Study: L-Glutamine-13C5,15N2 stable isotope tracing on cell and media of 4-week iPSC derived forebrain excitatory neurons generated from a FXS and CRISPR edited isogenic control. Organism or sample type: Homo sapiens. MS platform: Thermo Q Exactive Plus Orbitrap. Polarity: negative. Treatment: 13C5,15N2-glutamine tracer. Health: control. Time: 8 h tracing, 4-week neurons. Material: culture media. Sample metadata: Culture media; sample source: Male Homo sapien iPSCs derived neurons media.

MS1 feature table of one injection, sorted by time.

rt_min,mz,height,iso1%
14.28,239.069,2.1e5,-
14.28,296.127,2.1e5,-
14.28,202.062,2.1e5,-
14.28,238.085,2.1e5,-
14.28,222.078,2.1e5,-
14.28,207.052,2.0e5,-
14.28,197.046,2.0e5,-
14.28,201.041,2.0e5,-
14.28,106.048,2.0e5,-
14.28,122.043,2.0e5,-
14.28,226.085,2.0e5,-
14.28,170.072,2.0e5,-
14.28,198.042,1.9e5,-
14.28,208.062,1.9e5,-
14.28,121.059,1.9e5,-
14.28,243.089,1.8e5,-
14.28,156.031,1.8e5,-
14.28,184.051,1.8e5,-
14.28,129.045,1.8e5,-
14.28,233.104,1.8e5,-
14.28,206.057,1.8e5,-
14.28,171.030,1.8e5,-
14.28,270.111,1.8e5,-
14.28,264.100,1.8e5,-
14.28,235.083,1.8e5,-
14.28,254.105,1.7e5,-
14.28,224.058,1.7e5,-
14.28,187.081,1.7e5,-
14.28,260.115,1.7e5,-
14.28,256.095,1.7e5,-
14.28,163.069,1.7e5,-
14.28,233.068,1.6e5,-
14.28,185.057,1.6e5,-
14.28,254.080,1.6e5,-
14.28,260.079,1.5e5,-
14.28,262.095,1.5e5,-
14.28,297.111,1.5e5,-
14.28,240.100,1.5e5,-
14.28,96.019,1.5e5,-
14.28,195.088,1.5e5,-
14.28,176.093,1.5e5,-
14.28,188.065,1.5e5,-
14.28,250.085,1.4e5,-
14.28,251.069,1.4e5,-
14.28,247.084,1.4e5,-
14.28,85.039,1.4e5,-
14.28,223.083,1.4e5,-
14.28,289.106,1.4e5,-
14.28,274.095,1.4e5,-
14.28,160.087,1.4e5,-
14.28,148.014,1.4e5,-
14.28,279.100,1.4e5,-
14.28,254.116,1.3e5,-
14.28,99.055,1.3e5,-
14.28,241.121,1.3e5,-
14.28,248.115,1.3e5,-
14.28,253.121,1.3e5,-
14.28,165.030,1.3e5,-
14.28,261.111,1.3e5,-
14.28,140.034,1.3e5,-
14.28,286.106,1.2e5,-
14.28,225.078,1.2e5,-
14.28,310.143,1.2e5,-
14.28,298.106,1.2e5,-
14.28,235.074,1.2e5,-
14.28,287.127,1.2e5,-
14.28,229.109,1.2e5,-
14.28,166.025,1.2e5,-
14.28,256.121,1.2e5,-
14.28,238.110,1.1e5,-
14.28,293.116,1.1e5,-
14.28,233.079,1.1e5,-
14.28,228.053,1.1e5,-
14.28,299.127,1.1e5,-
14.28,275.090,1.1e5,-
14.28,309.122,1.0e5,-
14.28,231.052,1.0e5,-
14.28,258.111,1.0e5,-
14.28,283.132,1.0e5,-
14.28,300.122,9.9e4,-
14.30,83.013,1.6e5,-
14.33,148.070,1.1e5,-
14.33,301.106,9.0e4,-
14.33,280.132,7.3e4,-
14.35,241.084,4.4e5,-
14.35,269.116,2.9e5,-
14.35,231.100,2.2e5,-
14.35,131.060,2.0e5,-
14.35,229.073,1.9e5,-
14.35,238.073,1.6e5,-
14.35,280.096,1.6e5,-
14.35,125.023,1.3e5,-
14.35,123.044,1.2e5,-
14.35,306.111,1.2e5,-
14.35,263.105,1.0e5,-
14.35,140.965,1.0e5,-
14.35,276.100,1.0e5,-
14.35,213.186,1.0e5,-
14.35,236.094,9.6e4,-
14.35,295.106,8.7e4,-
14.35,271.132,8.7e4,-
14.35,222.063,8.1e4,-
14.35,225.053,7.8e4,-
14.35,321.122,7.6e4,-
14.35,226.092,7.3e4,-
14.35,240.053,7.3e4,-
14.37,133.065,1.3e5,-
14.37,111.008,9.3e4,-
14.37,272.079,7.3e4,-
14.42,119.035,3.6e5,-
14.42,139.061,2.7e5,-
14.42,256.084,2.2e5,-
14.42,106.036,2.0e5,-
14.42,248.079,1.8e5,-
14.42,257.079,1.6e5,-
14.42,265.085,1.5e5,-
14.42,85.003,1.4e5,-
14.42,244.120,1.4e5,-
14.42,234.063,1.3e5,-
14.42,163.025,1.3e5,-
14.42,312.122,1.3e5,-
14.42,269.080,1.3e5,-
14.42,287.090,1.2e5,-
14.42,247.095,1.2e5,-
14.42,162.041,1.2e5,-
14.42,151.025,1.2e5,-
14.42,126.066,1.1e5,-
14.42,82.048,1.0e5,-
14.42,250.094,9.9e4,-
14.42,236.079,9.2e4,-
14.42,307.106,9.1e4,-
14.42,264.110,8.2e4,-
14.42,246.063,8.1e4,-
14.42,295.095,8.1e4,-
14.42,233.079,8.0e4,-
14.45,117.055,1.0e5,-
14.47,133.013,1.3e5,-
14.47,118.050,1.1e5,-
14.47,170.996,1.0e5,-
14.50,164.115,8.9e4,-
14.52,158.943,1.4e5,-
14.52,212.075,1.2e5,-
14.52,213.186,1.0e5,-
14.52,174.946,9.2e4,-
14.54,158.126,1.0e5,-
14.54,115.058,9.0e4,-
14.54,136.949,7.8e4,-
14.57,228.205,8.5e4,-
14.59,121.029,5.0e5,-
14.59,122.966,1.2e5,-
14.59,80.010,8.8e4,-
14.62,189.089,1.5e5,-
14.62,138.019,1.3e5,-
14.62,242.079,1.0e5,-
14.64,141.020,3.2e5,-
14.64,156.041,2.8e5,-
14.64,85.003,2.4e5,-
14.64,209.068,2.2e5,-
14.64,219.052,2.0e5,-
14.64,223.083,2.0e5,-
14.64,145.015,2.0e5,-
14.64,143.045,1.9e5,-
14.64,96.019,1.9e5,-
14.64,147.019,1.8e5,-
14.64,199.081,1.8e5,-
14.64,101.034,1.8e5,-
14.64,185.057,1.8e5,-
14.64,108.027,1.7e5,-
14.64,211.082,1.6e5,-
14.64,203.076,1.6e5,-
14.64,140.034,1.5e5,-
14.64,261.111,1.5e5,-
14.64,153.041,1.4e5,-
14.64,232.120,1.4e5,-
14.64,275.090,1.3e5,-
14.64,160.014,1.2e5,-
14.64,280.132,1.1e5,-
14.64,125.054,1.1e5,-
14.64,222.099,1.1e5,-
14.64,233.079,1.1e5,-
14.64,303.122,1.0e5,-
14.66,106.036,2.3e5,-
14.66,208.072,2.0e5,-
14.66,93.027,1.8e5,-
14.66,99.055,1.6e5,-
14.66,71.012,1.6e5,-
14.66,250.094,1.5e5,-
14.66,164.071,1.4e5,-
14.66,162.049,1.3e5,-
14.66,130.050,1.2e5,-
14.66,277.105,8.7e4,-
14.66,314.101,8.4e4,-
14.69,93.019,1.6e5,-
14.69,231.108,7.5e4,-
14.71,154.025,1.7e5,-
14.71,208.062,1.5e5,-
14.71,237.063,9.1e4,-
14.71,265.095,9.0e4,-
14.71,255.089,9.0e4,-
14.71,240.053,8.9e4,-
14.71,256.103,8.5e4,-
14.71,236.069,8.5e4,-
14.74,132.031,2.5e5,-
14.74,126.055,1.7e5,-
14.74,199.098,1.6e5,-
14.74,225.063,8.1e4,-
14.76,83.032,1.3e5,-
14.76,275.127,8.1e4,-
14.78,191.019,1.6e5,-
14.78,173.065,1.5e5,-
14.78,236.079,1.3e5,-
14.78,147.075,1.2e5,-
14.78,254.080,1.2e5,-
14.78,240.053,1.1e5,-
14.78,284.091,1.1e5,-
14.78,290.117,1.0e5,-
14.81,90.970,2.7e5,-
14.83,134.046,3.6e5,-
14.83,214.109,1.9e5,-
14.83,71.012,1.7e5,-
14.83,272.079,1.5e5,-
14.83,275.090,1.4e5,-
14.83,225.053,1.3e5,-
14.83,164.071,1.1e5,-
14.86,130.050,1.6e5,-
14.90,138.019,2.1e5,-
14.90,166.025,1.6e5,-
14.90,224.068,1.5e5,-
14.90,240.871,1.3e5,-
14.90,133.065,1.2e5,-
14.93,197.083,3.3e5,-
14.93,156.031,2.5e5,-
14.93,197.046,2.4e5,-
14.93,195.067,2.4e5,-
14.93,106.044,2.2e5,-
14.93,190.081,1.9e5,-
14.93,215.105,1.8e5,-
14.93,188.065,1.8e5,-
14.93,195.088,1.7e5,-
14.93,194.093,1.7e5,-
14.93,203.076,1.7e5,-
14.93,145.015,1.7e5,-
14.93,220.072,1.6e5,-
14.93,203.068,1.6e5,-
14.93,173.065,1.6e5,-
14.93,179.045,1.6e5,-
14.93,199.098,1.5e5,-
14.93,215.076,1.3e5,-
14.93,234.063,1.3e5,-
14.93,147.038,1.3e5,-
14.93,208.072,1.2e5,-
14.93,258.111,1.1e5,-
14.93,315.121,1.1e5,-
14.93,288.110,1.1e5,-
14.93,222.088,1.1e5,-
14.95,294.179,1.3e5,-
14.95,244.095,1.0e5,-
14.95,292.132,9.2e4,-
14.95,272.127,8.3e4,-
15.00,121.029,4.3e5,-
15.00,100.984,2.5e5,-
15.00,267.064,8.3e4,-
15.02,175.098,2.1e5,-
15.02,147.019,1.9e5,-
15.02,140.034,1.7e5,-
15.02,126.055,1.7e5,-
15.02,185.057,1.7e5,-
15.02,161.054,1.6e5,-
15.02,103.029,1.5e5,-
15.02,150.049,1.4e5,-
15.02,191.019,1.3e5,-
15.05,112.014,1.5e5,-
15.05,239.078,9.9e4,-
15.07,185.154,2.0e5,-
15.07,100.998,2.0e5,-
15.07,128.932,1.8e5,-
15.09,85.039,2.3e5,-
15.09,151.025,1.8e5,-
15.09,284.090,1.6e5,-
15.09,138.038,1.6e5,-
15.09,264.110,1.2e5,-
15.09,272.090,1.2e5,-
15.12,143.070,2.7e5,-
15.12,221.154,1.5e5,-
15.12,228.205,8.8e4,-
15.14,121.028,4.9e5,-
15.14,91.039,3.0e5,-
15.14,169.097,1.5e5,-
15.14,309.122,1.3e5,-
15.14,336.122,9.7e4,-
15.14,291.111,9.5e4,-
15.17,74.992,2.2e5,-
15.17,328.925,1.3e5,-
15.17,342.132,8.6e4,-
15.17,322.106,8.3e4,-
15.19,176.082,7.6e5,-
15.19,162.078,7.6e5,-
15.19,219.088,7.5e5,-
15.19,211.073,7.4e5,-
15.19,180.077,7.4e5,-
15.19,158.071,7.4e5,-
15.19,176.057,7.3e5,-
15.19,141.030,7.2e5,-
15.19,199.073,7.1e5,-
15.19,123.030,6.8e5,-
15.19,115.014,6.7e5,-
15.19,237.089,6.6e5,13
15.19,117.045,6.4e5,-
15.19,246.100,6.4e5,-
15.19,153.030,6.3e5,-
15.19,192.077,6.3e5,-
15.19,119.035,5.9e5,-
15.19,215.093,5.8e5,-
15.19,201.089,5.3e5,-
15.19,124.014,5.3e5,-
15.19,174.030,5.2e5,-
15.19,227.105,5.0e5,-
15.19,224.094,4.9e5,-
15.19,269.116,4.8e5,-
15.19,257.116,4.7e5,-
15.19,141.066,4.6e5,-
15.19,227.068,4.5e5,-
15.19,194.056,4.3e5,-
15.19,187.073,4.3e5,-
15.19,139.014,4.2e5,-
15.19,141.020,4.2e5,-
15.19,137.071,4.0e5,-
15.19,229.073,3.9e5,-
15.19,96.019,3.7e5,-
15.19,125.071,3.6e5,-
15.19,176.065,3.5e5,-
15.19,222.078,3.4e5,-
15.19,294.111,3.3e5,7
15.19,139.061,3.3e5,-
15.19,207.052,3.2e5,-
15.19,152.082,3.2e5,-
15.19,256.095,3.2e5,-
15.19,252.089,3.2e5,-
15.19,281.116,3.1e5,-
15.19,223.083,2.9e5,-
15.19,268.096,2.9e5,-
15.19,99.055,2.9e5,-
15.19,170.071,2.8e5,-
15.19,283.095,2.8e5,-
15.19,214.109,2.7e5,-
15.19,250.094,2.7e5,-
15.19,219.052,2.6e5,-
15.19,129.045,2.6e5,-
15.19,198.042,2.6e5,-
15.19,195.052,2.6e5,-
15.19,280.095,2.6e5,-
15.19,126.066,2.4e5,-
15.19,243.089,2.3e5,-
15.19,185.057,2.3e5,-
15.19,83.032,2.3e5,-
15.19,217.109,2.2e5,-
15.19,184.051,2.2e5,-
15.19,154.025,2.2e5,-
15.19,278.116,2.1e5,-
15.19,232.120,2.1e5,-
15.19,298.106,2.0e5,-
15.19,284.127,1.9e5,-
15.19,205.109,1.8e5,-
15.19,153.041,1.8e5,-
15.19,253.121,1.8e5,-
15.19,268.084,1.8e5,-
15.19,254.116,1.8e5,-
15.19,276.110,1.8e5,-
15.19,233.079,1.7e5,-
15.19,242.080,1.6e5,-
15.19,170.035,1.6e5,-
15.19,227.057,1.5e5,-
15.19,224.068,1.5e5,-
15.19,280.132,1.5e5,-
15.19,309.111,1.5e5,-
15.19,221.058,1.4e5,-
15.21,221.104,3.4e5,-
15.21,229.092,1.5e5,-
15.21,263.105,1.4e5,-
15.24,113.023,2.3e5,-
15.24,222.099,8.2e4,-
15.29,140.034,2.0e5,-
15.29,128.932,1.6e5,-
15.29,169.097,1.6e5,-
15.29,254.919,9.9e4,-
15.29,228.100,8.4e4,-
15.29,323.138,8.0e4,-
15.31,100.003,5.7e5,-
15.31,126.019,4.2e5,-
15.31,129.029,3.8e5,-
15.31,156.041,3.4e5,-
15.31,108.027,3.1e5,-
15.31,85.003,3.0e5,-
15.31,85.039,3.0e5,-
15.31,143.045,2.8e5,-
15.31,154.025,2.8e5,-
15.31,77.013,2.4e5,-
15.31,101.034,2.2e5,-
15.31,162.049,2.2e5,-
15.31,308.127,1.9e5,-
